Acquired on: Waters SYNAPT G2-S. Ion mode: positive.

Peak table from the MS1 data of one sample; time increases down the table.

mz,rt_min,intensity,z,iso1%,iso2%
273.918,4.39,5.9e2,-,-,-
195.940,4.39,5.7e2,-,-,-
367.875,4.39,4.8e2,-,-,-
243.903,4.39,3.6e2,-,-,-
280.862,4.39,3.3e2,-,-,-
202.883,4.40,7.8e2,-,-,-
229.157,4.40,6.1e2,-,-,-
187.931,4.40,6.1e2,-,-,-
247.908,4.40,5.2e2,-,-,-
194.940,4.40,4.8e2,-,-,-
253.879,4.40,4.3e2,-,-,-
131.964,4.40,3.9e2,-,-,-
312.207,4.40,3.9e2,-,-,-
271.930,4.40,3.7e2,-,-,-
102.947,4.40,3.2e2,-,-,-
291.897,4.42,7.7e2,-,-,-
220.886,4.42,6.1e2,-,-,-
264.924,4.42,3.9e2,-,-,-
317.088,4.42,3.7e2,-,-,-
210.944,4.42,3.4e2,-,-,-
114.942,4.42,3.4e2,-,-,-
189.932,4.42,3.4e2,-,-,-
197.918,4.44,6.2e2,-,-,-
186.964,4.44,4.5e2,-,-,-
428.101,4.44,4.0e2,-,-,-
257.270,4.44,4.0e2,-,-,-
293.876,4.46,1.2e3,-,-,-
337.873,4.46,6.8e2,-,-,-
267.977,4.46,5.9e2,-,-,-
240.903,4.46,5.7e2,-,-,-
195.129,4.46,4.6e2,-,-,-
277.953,4.46,3.6e2,-,-,-
220.126,4.46,2.9e2,-,-,-
169.911,4.47,8.1e2,-,-,-
186.946,4.47,6.7e2,-,-,-
331.872,4.47,5.2e2,-,-,-
281.128,4.47,4.9e2,-,-,-
408.850,4.47,4.5e2,-,-,-
183.968,4.47,3.9e2,-,-,-
170.918,4.47,3.8e2,-,-,-
348.933,4.47,3.5e2,-,-,-
126.088,4.49,1.6e3,-,-,-
269.938,4.49,8.6e2,-,-,-
289.170,4.49,8.1e2,-,-,-
311.158,4.49,8.1e2,-,-,-
334.220,4.49,3.1e2,-,-,-
295.869,4.51,1.7e3,-,-,-
296.877,4.51,8.1e2,-,-,-
318.863,4.51,4.5e2,-,-,-
256.913,4.51,3.5e2,-,-,-
110.970,4.51,3.4e2,-,-,-
192.950,4.52,1.2e3,-,-,-
195.131,4.52,6.6e2,-,-,-
231.908,4.52,4.5e2,-,-,-
253.109,4.52,4.3e2,-,-,-
334.914,4.52,3.6e2,-,-,-
330.888,4.52,3.5e2,-,-,-
239.092,4.52,2.8e2,-,-,-
318.899,4.52,2.4e2,-,-,-
234.952,4.54,5.0e2,-,-,-
211.906,4.54,4.4e2,-,-,-
253.875,4.54,4.1e2,-,-,-
254.889,4.54,3.6e2,-,-,-
232.906,4.54,3.5e2,-,-,-
424.829,4.54,2.9e2,-,-,-
165.925,4.54,2.6e2,-,-,-
185.930,4.56,5.9e2,-,-,-
245.914,4.56,5.7e2,-,-,-
221.909,4.56,4.8e2,-,-,-
197.924,4.56,4.6e2,-,-,-
235.187,4.56,4.4e2,-,-,-
335.228,4.56,3.8e2,-,-,-
253.857,4.56,2.8e2,-,-,-
589.394,4.58,1.1e3,-,-,-
145.954,4.58,6.1e2,-,-,-
333.213,4.58,5.0e2,-,-,-
109.955,4.58,3.1e2,-,-,-
279.161,4.60,1.4e3,-,-,-
755.528,4.60,9.9e2,-,-,-
363.836,4.60,7.1e2,-,-,-
354.268,4.60,6.7e2,-,-,-
321.278,4.60,5.9e2,-,-,-
194.941,4.60,4.1e2,-,-,-
396.849,4.60,4.1e2,-,-,-
278.931,4.60,4.0e2,-,-,-
335.874,4.62,3.1e2,-,-,-
230.885,4.62,2.9e2,-,-,-
159.118,4.64,6.8e2,-,-,-
240.901,4.64,6.1e2,-,-,-
357.886,4.64,5.2e2,-,-,-
114.954,4.64,4.9e2,-,-,-
234.962,4.64,3.2e2,-,-,-
259.986,4.64,2.9e2,-,-,-
193.167,4.66,4.1e2,-,-,-
114.966,4.66,4.0e2,-,-,-
186.925,4.66,3.6e2,-,-,-
324.201,4.66,3.5e2,-,-,-
210.942,4.66,3.5e2,-,-,-
126.968,4.66,3.2e2,-,-,-
162.940,4.66,3.1e2,-,-,-
277.889,4.66,3.0e2,-,-,-
334.872,4.67,6.0e2,-,-,-
133.908,4.67,3.0e2,-,-,-
384.169,4.69,1.4e3,-,-,-
252.094,4.69,1.3e3,-,-,-
275.912,4.69,6.8e2,-,-,-
277.900,4.69,5.7e2,-,-,-
251.925,4.69,4.8e2,-,-,-
137.131,4.69,4.1e2,-,-,-
105.063,4.69,4.0e2,-,-,-
256.916,4.69,4.0e2,-,-,-
328.210,4.69,3.7e2,-,-,-
244.887,4.71,9.4e2,-,-,-
313.310,4.71,6.8e2,-,-,-
241.972,4.71,4.5e2,-,-,-
298.866,4.71,4.3e2,-,-,-
187.955,4.71,4.2e2,-,-,-
216.955,4.71,4.2e2,-,-,-
151.149,4.71,3.6e2,-,-,-
174.936,4.71,3.3e2,-,-,-
206.928,4.71,3.2e2,-,-,-
111.085,4.71,3.2e2,-,-,-
412.826,4.72,5.2e2,-,-,-
131.967,4.72,4.9e2,-,-,-
250.142,4.72,4.8e2,-,-,-
220.949,4.72,3.7e2,-,-,-
320.235,4.72,3.3e2,-,-,-
214.904,4.72,3.0e2,-,-,-
220.161,4.74,1.4e3,-,-,-
254.892,4.74,5.3e2,-,-,-
303.917,4.74,3.7e2,-,-,-
389.871,4.74,3.2e2,-,-,-
234.904,4.74,3.0e2,-,-,-
271.202,4.76,4.1e2,-,-,-
125.438,4.76,3.5e2,-,-,-
274.907,4.78,6.5e2,-,-,-
128.968,4.78,4.8e2,-,-,-
181.165,4.78,4.1e2,-,-,-
282.249,4.78,3.1e2,-,-,-
183.939,4.79,6.2e2,-,-,-
133.063,4.79,4.9e2,-,-,-
224.925,4.79,4.7e2,-,-,-
239.255,4.79,4.5e2,-,-,-
237.959,4.79,4.0e2,-,-,-
239.977,4.79,3.9e2,-,-,-
296.870,4.79,3.1e2,-,-,-
149.966,4.79,2.7e2,-,-,-
102.084,4.81,1.5e3,-,-,-
247.913,4.81,1.2e3,-,-,-
213.111,4.81,8.5e2,-,-,-
290.889,4.81,6.0e2,-,-,-
197.919,4.81,6.0e2,-,-,-
298.873,4.81,4.7e2,-,-,-
329.885,4.81,4.4e2,-,-,-
284.967,4.81,4.0e2,-,-,-
308.178,4.81,3.9e2,-,-,-
228.248,4.81,3.7e2,-,-,-
256.877,4.81,3.0e2,-,-,-
145.912,4.81,2.7e2,-,-,-
158.042,4.83,6.6e2,-,-,-
270.913,4.83,6.2e2,-,-,-
168.921,4.83,4.8e2,-,-,-
379.335,4.83,4.2e2,-,-,-
259.894,4.83,4.0e2,-,-,-
145.954,4.83,3.0e2,-,-,-
219.947,4.84,9.1e2,-,-,-
336.905,4.84,7.5e2,-,-,-
305.280,4.84,5.9e2,-,-,-
270.934,4.84,5.6e2,-,-,-
285.907,4.84,4.5e2,-,-,-
265.927,4.84,4.0e2,-,-,-
182.197,4.84,3.3e2,-,-,-
243.203,4.87,4.0e3,-,-,-
193.147,4.87,2.0e3,-,-,-
764.759,4.87,1.0e3,-,-,-
157.046,4.87,4.5e2,-,-,-
231.909,4.87,4.3e2,-,-,-
114.941,4.87,3.6e2,-,-,-
208.017,4.87,3.4e2,-,-,-
235.890,4.87,3.3e2,-,-,-
370.864,4.87,3.3e2,-,-,-
159.970,4.89,8.0e2,-,-,-
111.086,4.89,6.6e2,-,-,-
751.273,4.89,4.9e2,-,-,-
222.931,4.89,4.8e2,-,-,-
267.925,4.89,4.8e2,-,-,-
245.912,4.89,4.4e2,-,-,-
220.888,4.89,4.3e2,-,-,-
195.130,4.89,3.8e2,-,-,-
760.260,4.89,3.1e2,-,-,-
114.959,4.91,1.6e3,-,-,-
260.912,4.91,6.7e2,-,-,-
176.938,4.91,4.0e2,-,-,-
208.925,4.91,3.5e2,-,-,-
198.086,4.92,8.5e3,1,13,-
238.086,4.92,2.6e3,1,19,-
216.100,4.92,1.3e3,-,-,-
241.972,4.92,6.3e2,-,-,-
240.903,4.92,6.1e2,-,-,-
182.992,4.92,5.9e2,-,-,-
138.052,4.92,5.7e2,-,-,-
331.875,4.92,5.5e2,-,-,-
259.877,4.92,5.1e2,-,-,-
194.940,4.92,5.1e2,-,-,-
257.270,4.92,4.2e2,-,-,-
125.961,4.92,4.0e2,-,-,-
250.139,4.92,3.5e2,-,-,-
270.031,4.94,1.4e3,-,-,-
1000.716,4.94,1.2e3,3,178,-
254.055,4.94,1.0e3,-,-,-
247.885,4.94,6.1e2,-,-,-
112.961,4.94,5.3e2,-,-,-
290.887,4.94,5.3e2,-,-,-
131.965,4.94,3.6e2,-,-,-
384.169,4.96,5.9e3,1,12,-
1001.048,4.96,1.9e3,1,35,-
252.094,4.96,1.4e3,-,-,-
201.134,4.96,1.1e3,-,-,-
170.084,4.96,7.1e2,-,-,-
781.157,4.96,7.0e2,-,-,-
191.188,4.96,6.1e2,-,-,-
462.247,4.96,5.4e2,-,-,-
348.114,4.96,5.2e2,-,-,-
300.734,4.96,4.8e2,-,-,-
680.422,4.96,3.7e2,-,-,-
756.026,4.96,3.0e2,-,-,-
247.149,4.98,9.8e2,-,-,-
296.878,4.98,8.7e2,-,-,-
189.944,4.98,6.6e2,-,-,-
760.767,4.98,6.3e2,-,-,-
263.892,4.98,5.9e2,-,-,-
185.931,4.98,5.4e2,-,-,-
353.312,4.98,5.0e2,-,-,-
181.932,4.98,4.7e2,-,-,-
363.837,4.98,4.3e2,-,-,-
183.970,4.98,4.1e2,-,-,-
258.193,4.99,2.4e3,-,-,-
1001.384,4.99,1.4e3,3,96,-
215.153,4.99,1.3e3,-,-,-
257.878,4.99,3.9e2,-,-,-
104.951,4.99,3.6e2,-,-,-
329.105,5.01,1.1e3,-,-,-
269.941,5.01,9.8e2,-,-,-
780.754,5.01,8.3e2,-,-,-
227.191,5.01,7.3e2,-,-,-
764.507,5.01,7.2e2,-,-,-
249.179,5.01,6.4e2,-,-,-
760.517,5.01,6.3e2,-,-,-
167.978,5.01,6.0e2,-,-,-
679.919,5.01,5.5e2,-,-,-
153.128,5.01,4.9e2,-,-,-
197.924,5.01,4.0e2,-,-,-
116.924,5.01,3.6e2,-,-,-
242.030,5.03,5.2e3,1,20,-
224.016,5.03,4.0e3,1,22,-
185.019,5.03,3.1e3,-,-,-
180.017,5.03,2.5e3,-,-,-
167.005,5.03,1.7e3,-,-,-
138.983,5.03,1.6e3,-,-,-
277.981,5.03,9.7e2,-,-,-
284.966,5.03,9.6e2,-,-,-
156.996,5.03,9.6e2,-,-,-
246.003,5.03,7.9e2,-,-,-
191.039,5.03,7.7e2,-,-,-
338.229,5.03,7.5e2,-,-,-
155.989,5.03,7.3e2,-,-,-
319.018,5.03,6.5e2,-,-,-
751.023,5.03,5.2e2,-,-,-
272.907,5.03,4.8e2,-,-,-
167.147,5.03,4.0e2,-,-,-
261.245,5.03,3.7e2,-,-,-
200.994,5.04,2.7e3,-,-,-
327.107,5.04,2.2e3,-,-,-
230.228,5.04,7.0e2,-,-,-
195.940,5.04,5.9e2,-,-,-
336.907,5.04,5.2e2,-,-,-
378.322,5.04,3.4e2,-,-,-
414.903,5.04,3.3e2,-,-,-
353.265,5.06,2.5e3,-,-,-
760.260,5.06,4.0e2,-,-,-
283.009,5.06,3.3e2,-,-,-
142.959,5.08,1.1e3,-,-,-
293.210,5.08,4.3e2,-,-,-
285.911,5.08,4.1e2,-,-,-
354.238,5.08,4.1e2,-,-,-
193.913,5.08,3.5e2,-,-,-
165.925,5.08,3.0e2,-,-,-
259.987,5.10,5.6e2,-,-,-
251.929,5.10,5.5e2,-,-,-
144.938,5.10,4.7e2,-,-,-
131.082,5.10,4.3e2,-,-,-
109.955,5.10,3.7e2,-,-,-
665.417,5.10,3.6e2,-,-,-
312.878,5.10,3.2e2,-,-,-
347.862,5.11,8.0e2,-,-,-
270.915,5.11,7.7e2,-,-,-
237.956,5.11,6.1e2,-,-,-
334.868,5.11,4.2e2,-,-,-
335.875,5.11,3.8e2,-,-,-
202.883,5.11,3.6e2,-,-,-
221.241,5.11,3.5e2,-,-,-
210.946,5.11,3.3e2,-,-,-
201.898,5.14,1.3e3,-,-,-
328.917,5.14,1.0e3,-,-,-
298.129,5.14,7.1e2,-,-,-
354.268,5.14,5.5e2,-,-,-
144.992,5.14,4.0e2,-,-,-
208.017,5.14,3.7e2,-,-,-
220.949,5.14,3.3e2,-,-,-
244.938,5.14,2.7e2,-,-,-
302.230,5.16,3.4e3,-,-,-
188.079,5.16,2.5e3,-,-,-
136.059,5.16,1.3e3,-,-,-
219.070,5.16,9.8e2,-,-,-
146.059,5.16,9.6e2,-,-,-
229.876,5.16,4.7e2,-,-,-
250.174,5.16,4.4e2,-,-,-
110.970,5.16,4.2e2,-,-,-
149.967,5.16,4.2e2,-,-,-
138.988,5.16,4.2e2,-,-,-
234.963,5.16,4.1e2,-,-,-
211.106,5.16,3.6e2,-,-,-
215.879,5.16,3.1e2,-,-,-
157.085,5.18,4.2e3,-,-,-
398.189,5.18,4.0e3,-,-,-
230.907,5.18,3.2e3,-,-,-
187.932,5.18,7.6e2,-,-,-
348.116,5.18,5.7e2,-,-,-
565.419,5.18,5.3e2,-,-,-
396.855,5.18,5.0e2,-,-,-
103.949,5.18,4.5e2,-,-,-
131.969,5.18,3.7e2,-,-,-
458.976,5.19,1.1e3,3,101,-
672.909,5.19,9.8e2,-,-,-
189.029,5.19,8.4e2,-,-,-
436.762,5.19,5.1e2,-,-,-
209.952,5.19,5.1e2,-,-,-
216.949,5.19,4.4e2,-,-,-
298.870,5.19,3.8e2,-,-,-
499.330,5.21,9.9e2,2,67,-
548.332,5.21,7.2e2,-,-,-
157.046,5.21,5.9e2,-,-,-
116.065,5.21,5.6e2,-,-,-
239.975,5.21,3.7e2,-,-,-
163.924,5.21,3.7e2,-,-,-
177.118,5.21,3.6e2,-,-,-
275.916,5.23,8.8e2,-,-,-
338.224,5.23,5.6e2,-,-,-
163.927,5.23,5.0e2,-,-,-
213.936,5.23,4.2e2,-,-,-
335.230,5.23,4.1e2,-,-,-
261.245,5.23,4.1e2,-,-,-
151.148,5.23,3.8e2,-,-,-
265.927,5.23,3.3e2,-,-,-
239.168,5.24,1.5e3,-,-,-
277.132,5.24,1.4e3,-,-,-
229.171,5.24,1.2e3,-,-,-
133.083,5.24,8.9e2,-,-,-
158.925,5.24,4.8e2,-,-,-
182.197,5.24,4.3e2,-,-,-
219.189,5.24,4.2e2,-,-,-
302.888,5.24,4.2e2,-,-,-
147.091,5.26,8.1e2,-,-,-
308.177,5.26,5.5e2,-,-,-
238.083,5.26,4.5e2,-,-,-
271.202,5.28,9.5e2,-,-,-
189.953,5.28,6.1e2,-,-,-
118.915,5.28,3.9e2,-,-,-
165.167,5.28,3.8e2,-,-,-
305.191,5.30,6.0e3,1,19,-
209.001,5.30,2.6e3,-,-,-
175.012,5.30,1.8e3,-,-,-
191.995,5.30,1.5e3,-,-,-
283.204,5.30,1.4e3,-,-,-
221.027,5.30,1.4e3,-,-,-
190.988,5.30,1.0e3,-,-,-
232.023,5.30,1.0e3,-,-,-
321.169,5.30,9.8e2,-,-,-
235.996,5.30,9.6e2,-,-,-
267.042,5.30,7.6e2,-,-,-
119.044,5.30,7.1e2,-,-,-
228.910,5.30,6.0e2,-,-,-
258.174,5.30,5.3e2,-,-,-
146.976,5.30,4.8e2,-,-,-
236.863,5.30,4.6e2,-,-,-
187.952,5.30,4.5e2,-,-,-
317.087,5.30,3.7e2,-,-,-
194.963,5.31,6.4e2,-,-,-
107.042,5.31,6.0e2,-,-,-
195.131,5.31,5.9e2,-,-,-
424.816,5.31,5.3e2,-,-,-
181.932,5.31,5.0e2,-,-,-
243.104,5.31,5.0e2,-,-,-
259.915,5.31,4.8e2,-,-,-
186.931,5.31,4.3e2,-,-,-
261.171,5.31,4.1e2,-,-,-
303.264,5.31,4.0e2,-,-,-
239.256,5.31,4.0e2,-,-,-
232.907,5.31,2.9e2,-,-,-
111.111,5.31,2.9e2,-,-,-
